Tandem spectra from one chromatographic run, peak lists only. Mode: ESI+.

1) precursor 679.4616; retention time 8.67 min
m=679.459 h=100

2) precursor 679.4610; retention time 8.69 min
m=679.458 h=100
m=679.558 h=3
m=679.602 h=3

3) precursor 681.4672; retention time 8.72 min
m=680.461 h=100
m=681.464 h=91

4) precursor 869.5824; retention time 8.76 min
m=869.578 h=100
m=869.720 h=3
m=869.786 h=3

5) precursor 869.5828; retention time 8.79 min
m=869.577 h=100
m=869.785 h=3

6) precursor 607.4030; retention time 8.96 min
m=607.400 h=100

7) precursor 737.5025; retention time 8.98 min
m=737.500 h=100

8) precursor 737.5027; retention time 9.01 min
m=737.500 h=100

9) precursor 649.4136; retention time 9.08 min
m=649.411 h=100

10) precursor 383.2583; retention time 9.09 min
m=95.085 h=11
m=121.064 h=18
m=147.080 h=100
m=159.079 h=13
m=161.095 h=19
m=173.095 h=59
m=191.142 h=19
m=213.126 h=11
m=223.167 h=19
m=227.142 h=10
m=249.184 h=16
m=333.218 h=15
m=351.230 h=19
m=383.260 h=76

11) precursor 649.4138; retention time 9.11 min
m=649.411 h=100

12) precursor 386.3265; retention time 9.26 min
m=70.065 h=4
m=88.075 h=96
m=106.086 h=100
m=134.070 h=3
m=175.147 h=2
m=308.257 h=3
m=325.272 h=55
m=326.213 h=4
m=350.216 h=3
m=354.206 h=6
m=354.248 h=5
m=368.228 h=17
m=368.266 h=12
m=368.314 h=88

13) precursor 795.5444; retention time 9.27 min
m=795.541 h=100
m=795.669 h=3
m=795.724 h=4

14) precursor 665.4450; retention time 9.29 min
m=665.442 h=100

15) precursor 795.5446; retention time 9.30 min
m=795.541 h=100

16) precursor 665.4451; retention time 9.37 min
m=665.442 h=100

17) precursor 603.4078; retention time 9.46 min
m=561.356 h=1
m=603.405 h=100

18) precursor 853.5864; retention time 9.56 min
m=853.582 h=100
m=853.719 h=4
m=853.785 h=4

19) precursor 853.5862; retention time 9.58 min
m=853.582 h=100
m=853.721 h=3
m=853.787 h=3

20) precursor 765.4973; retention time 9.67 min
m=124.037 h=1
m=186.131 h=1
m=197.830 h=1
m=261.749 h=1
m=273.826 h=1
m=278.129 h=1
m=280.350 h=1
m=298.908 h=1
m=303.126 h=1
m=416.454 h=1
m=544.081 h=1
m=555.628 h=1
m=697.888 h=1
m=765.493 h=100

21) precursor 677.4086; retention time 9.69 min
m=677.405 h=100

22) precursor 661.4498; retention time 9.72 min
m=661.448 h=100

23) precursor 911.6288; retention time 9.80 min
m=911.624 h=100
m=911.775 h=5
m=911.850 h=4

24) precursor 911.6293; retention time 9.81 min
m=911.624 h=100

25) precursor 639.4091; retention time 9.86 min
m=639.406 h=100

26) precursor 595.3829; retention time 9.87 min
m=595.379 h=100

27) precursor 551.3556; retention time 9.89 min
m=551.353 h=100

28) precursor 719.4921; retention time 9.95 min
m=102.060 h=1
m=156.176 h=1
m=185.027 h=1
m=216.261 h=1
m=227.935 h=1
m=396.170 h=1
m=429.266 h=1
m=452.181 h=1
m=546.419 h=1
m=590.181 h=1
m=592.703 h=1
m=678.441 h=1
m=714.178 h=1
m=719.489 h=100

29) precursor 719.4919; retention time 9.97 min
m=678.435 h=1
m=719.489 h=100

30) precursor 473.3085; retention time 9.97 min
m=473.187 h=3
m=473.224 h=8
m=473.255 h=10
m=473.357 h=100

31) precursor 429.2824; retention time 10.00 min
m=429.272 h=100
m=429.318 h=67

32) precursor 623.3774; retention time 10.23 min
m=623.374 h=100

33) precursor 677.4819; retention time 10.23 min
m=677.478 h=100
m=677.621 h=3

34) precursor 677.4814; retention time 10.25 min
m=677.479 h=100

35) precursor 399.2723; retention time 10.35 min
m=367.266 h=100

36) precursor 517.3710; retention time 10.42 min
m=516.356 h=25
m=517.369 h=100

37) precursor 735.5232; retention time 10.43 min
m=735.520 h=100
m=735.631 h=3
m=735.683 h=3

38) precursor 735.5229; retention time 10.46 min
m=735.520 h=100

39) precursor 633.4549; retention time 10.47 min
m=633.453 h=100

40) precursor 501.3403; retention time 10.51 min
m=501.366 h=100
m=501.466 h=4
m=501.506 h=3

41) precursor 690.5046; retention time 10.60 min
m=463.265 h=100
m=464.264 h=19
m=657.395 h=48
m=658.393 h=14

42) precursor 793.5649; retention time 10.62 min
m=793.561 h=100
m=793.686 h=3
m=793.744 h=3

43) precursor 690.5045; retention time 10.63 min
m=152.023 h=48
m=198.175 h=43
m=317.084 h=46
m=328.904 h=44
m=340.758 h=41
m=389.127 h=40
m=398.993 h=39
m=428.032 h=42
m=463.268 h=100
m=483.302 h=46
m=546.328 h=45
m=604.734 h=41
m=627.105 h=46

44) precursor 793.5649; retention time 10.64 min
m=793.562 h=100
m=793.687 h=4
m=793.745 h=3

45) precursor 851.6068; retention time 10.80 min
m=851.602 h=100
m=851.740 h=4
m=851.807 h=4

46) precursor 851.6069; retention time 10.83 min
m=851.603 h=100
m=851.741 h=4
m=851.806 h=4

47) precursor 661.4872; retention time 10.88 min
m=661.484 h=100
m=661.623 h=3

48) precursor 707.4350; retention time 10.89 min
m=56.893 h=10
m=101.908 h=11
m=119.908 h=12
m=132.825 h=10
m=199.058 h=10
m=247.822 h=10
m=251.776 h=10
m=306.023 h=10
m=335.141 h=12
m=391.302 h=10
m=399.220 h=11
m=468.245 h=10
m=689.416 h=100
m=690.418 h=33

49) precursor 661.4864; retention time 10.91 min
m=661.484 h=100

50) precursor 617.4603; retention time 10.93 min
m=617.457 h=100

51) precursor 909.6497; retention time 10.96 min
m=909.645 h=100
m=909.798 h=3
m=909.870 h=3

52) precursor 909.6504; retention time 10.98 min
m=909.646 h=100
m=909.798 h=4
m=909.871 h=4

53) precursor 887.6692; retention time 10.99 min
m=75.068 h=12
m=79.114 h=11
m=119.106 h=12
m=127.041 h=14
m=149.988 h=16
m=215.043 h=13
m=343.154 h=19
m=474.094 h=16
m=496.941 h=14
m=549.243 h=30
m=609.263 h=32
m=804.804 h=14
m=887.680 h=100

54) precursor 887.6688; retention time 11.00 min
m=68.947 h=7
m=139.056 h=7
m=185.024 h=12
m=272.119 h=9
m=286.773 h=8
m=319.935 h=8
m=385.803 h=8
m=415.998 h=8
m=549.242 h=27
m=608.255 h=16
m=609.268 h=37
m=887.681 h=100

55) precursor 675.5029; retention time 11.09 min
m=675.500 h=100

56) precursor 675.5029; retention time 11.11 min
m=675.500 h=100

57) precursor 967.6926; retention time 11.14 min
m=967.686 h=100

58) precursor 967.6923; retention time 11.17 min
m=79.094 h=2
m=80.995 h=1
m=114.999 h=1
m=122.120 h=2
m=135.058 h=1
m=160.171 h=1
m=326.853 h=1
m=464.906 h=1
m=564.676 h=1
m=742.234 h=1
m=754.416 h=1
m=835.650 h=1
m=854.847 h=1
m=967.686 h=100

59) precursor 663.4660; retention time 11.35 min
m=311.293 h=5
m=663.463 h=100

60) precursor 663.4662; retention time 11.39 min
m=311.294 h=4
m=663.463 h=100

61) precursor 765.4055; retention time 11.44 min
m=645.451 h=2
m=646.448 h=1
m=765.401 h=100

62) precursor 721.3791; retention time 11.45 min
m=601.428 h=100
m=602.421 h=59

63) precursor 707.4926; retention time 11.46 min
m=707.490 h=100

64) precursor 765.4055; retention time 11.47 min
m=256.298 h=1
m=321.316 h=1
m=645.453 h=2
m=646.452 h=1
m=763.549 h=1
m=765.402 h=100

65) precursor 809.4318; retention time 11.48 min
m=56.980 h=1
m=93.987 h=1
m=98.875 h=1
m=147.844 h=1
m=187.841 h=1
m=215.879 h=1
m=419.498 h=1
m=486.022 h=1
m=640.200 h=1
m=666.776 h=1
m=689.471 h=3
m=690.471 h=2
m=771.592 h=1
m=809.427 h=100

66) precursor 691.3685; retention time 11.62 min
m=309.280 h=1
m=571.416 h=4
m=572.418 h=2
m=691.364 h=100

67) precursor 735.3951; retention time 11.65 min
m=74.980 h=1
m=136.009 h=2
m=228.802 h=1
m=334.264 h=1
m=375.098 h=1
m=375.270 h=1
m=397.383 h=1
m=471.898 h=2
m=478.088 h=1
m=498.985 h=1
m=615.435 h=3
m=616.446 h=2
m=733.105 h=1
m=735.392 h=100

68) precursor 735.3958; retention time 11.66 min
m=56.952 h=2
m=72.016 h=2
m=87.042 h=2
m=122.121 h=4
m=239.779 h=2
m=264.176 h=2
m=394.485 h=2
m=455.507 h=2
m=484.151 h=2
m=501.163 h=3
m=512.317 h=2
m=579.900 h=3
m=615.033 h=2
m=735.392 h=100

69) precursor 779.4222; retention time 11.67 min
m=59.892 h=1
m=112.859 h=1
m=114.009 h=1
m=254.877 h=1
m=289.865 h=1
m=385.801 h=1
m=429.232 h=1
m=469.197 h=1
m=530.735 h=1
m=659.455 h=2
m=660.463 h=1
m=726.343 h=1
m=777.513 h=2
m=779.417 h=100

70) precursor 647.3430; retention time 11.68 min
m=527.389 h=4
m=528.397 h=1
m=647.339 h=100

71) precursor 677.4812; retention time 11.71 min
m=677.352 h=6
m=677.479 h=100

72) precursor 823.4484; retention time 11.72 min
m=55.085 h=1
m=119.028 h=1
m=137.886 h=1
m=391.694 h=1
m=413.367 h=2
m=497.814 h=1
m=687.604 h=1
m=704.489 h=2
m=704.638 h=1
m=713.810 h=1
m=823.443 h=100

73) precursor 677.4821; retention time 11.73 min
m=677.349 h=5
m=677.478 h=100
m=677.622 h=3

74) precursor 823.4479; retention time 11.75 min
m=55.953 h=2
m=90.906 h=2
m=160.825 h=2
m=277.159 h=2
m=429.444 h=2
m=460.999 h=2
m=474.785 h=2
m=517.260 h=2
m=726.422 h=2
m=809.958 h=2
m=821.533 h=3
m=823.442 h=100

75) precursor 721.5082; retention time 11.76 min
m=311.294 h=1
m=601.423 h=1
m=721.503 h=100

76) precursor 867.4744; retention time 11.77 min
m=65.061 h=1
m=145.173 h=1
m=163.004 h=1
m=164.090 h=1
m=273.275 h=1
m=275.335 h=1
m=333.776 h=1
m=335.375 h=1
m=438.479 h=1
m=464.200 h=1
m=610.205 h=1
m=748.512 h=2
m=760.413 h=1
m=867.467 h=100

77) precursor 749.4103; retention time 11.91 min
m=51.906 h=4
m=62.068 h=4
m=127.121 h=6
m=133.076 h=5
m=165.117 h=5
m=177.224 h=4
m=269.707 h=5
m=295.121 h=5
m=429.985 h=8
m=474.460 h=6
m=574.452 h=5
m=630.581 h=8
m=749.407 h=100

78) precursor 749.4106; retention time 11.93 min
m=57.088 h=3
m=73.036 h=4
m=78.899 h=3
m=128.032 h=3
m=142.091 h=4
m=164.857 h=3
m=167.961 h=3
m=168.062 h=3
m=351.428 h=4
m=373.389 h=3
m=565.023 h=4
m=635.883 h=3
m=696.450 h=3
m=749.406 h=100

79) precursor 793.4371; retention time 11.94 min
m=219.240 h=3
m=259.293 h=3
m=286.798 h=3
m=304.147 h=3
m=356.033 h=4
m=373.097 h=3
m=396.064 h=3
m=481.039 h=5
m=577.282 h=3
m=639.478 h=3
m=671.559 h=3
m=688.529 h=4
m=711.589 h=3
m=793.431 h=100

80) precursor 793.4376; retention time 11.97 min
m=132.162 h=1
m=168.799 h=1
m=187.197 h=1
m=198.974 h=1
m=250.875 h=1
m=283.262 h=3
m=297.303 h=1
m=363.791 h=1
m=392.797 h=1
m=458.062 h=1
m=481.501 h=1
m=502.144 h=1
m=673.480 h=2
m=793.431 h=100

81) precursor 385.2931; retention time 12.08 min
m=384.134 h=1
m=385.141 h=26
m=385.178 h=6
m=385.291 h=100

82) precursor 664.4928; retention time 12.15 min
m=54.951 h=3
m=89.059 h=4
m=100.108 h=4
m=100.996 h=3
m=227.199 h=6
m=283.262 h=9
m=307.262 h=9
m=308.266 h=6
m=309.278 h=100
m=310.281 h=35
m=311.293 h=80
m=312.297 h=9
m=491.874 h=4
m=523.468 h=15

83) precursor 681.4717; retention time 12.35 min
m=277.177 h=3
m=283.262 h=2
m=295.260 h=1
m=297.278 h=8
m=298.281 h=2
m=309.278 h=6
m=310.280 h=2
m=311.294 h=10
m=312.299 h=2
m=325.308 h=6
m=326.312 h=1
m=398.360 h=2
m=427.280 h=2
m=681.467 h=100

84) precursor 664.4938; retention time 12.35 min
m=128.031 h=4
m=283.261 h=5
m=309.278 h=57
m=310.282 h=16
m=311.294 h=54
m=421.267 h=19
m=422.269 h=15
m=435.278 h=4
m=436.281 h=5
m=449.293 h=4
m=576.451 h=4
m=577.459 h=9
m=646.476 h=4
m=664.490 h=100

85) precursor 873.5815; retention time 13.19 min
m=521.246 h=2
m=533.253 h=26
m=534.256 h=61
m=535.259 h=45
m=536.260 h=4
m=592.266 h=11
m=593.271 h=60
m=594.275 h=100
m=595.280 h=62
m=596.281 h=6
m=873.571 h=10

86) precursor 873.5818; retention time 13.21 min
m=533.253 h=20
m=534.256 h=57
m=535.259 h=46
m=592.266 h=9
m=593.271 h=50
m=594.275 h=100
m=595.280 h=65
m=873.572 h=15

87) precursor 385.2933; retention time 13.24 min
m=384.136 h=8
m=384.281 h=1
m=385.144 h=100
m=385.258 h=4
m=385.292 h=86

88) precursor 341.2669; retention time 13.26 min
m=340.086 h=8
m=340.393 h=5
m=341.093 h=100
m=341.230 h=8
m=341.265 h=87

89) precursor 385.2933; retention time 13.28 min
m=384.137 h=10
m=385.144 h=100
m=385.292 h=20

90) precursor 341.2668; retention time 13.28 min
m=340.086 h=12
m=340.393 h=3
m=341.093 h=100
m=341.265 h=11

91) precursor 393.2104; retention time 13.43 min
m=392.105 h=3
m=393.113 h=34
m=393.209 h=100

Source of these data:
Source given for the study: environmental samples
Mass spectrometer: LTQ Orbitrap Elite
Run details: material: seawater or river water; method: LC-MS/MS positive mode, LTQ Orbitrap Elite; site: Tijuana River; setting: river water (Tijuana River); extract: PPL solid-phase extraction; latitude and longitude as deposited: 32.55 N, 117.08 W
Dataset: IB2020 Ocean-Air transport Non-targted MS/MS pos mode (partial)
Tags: Non-targted MS/MS, DOM, Aerosols, Anthropogenic pollution
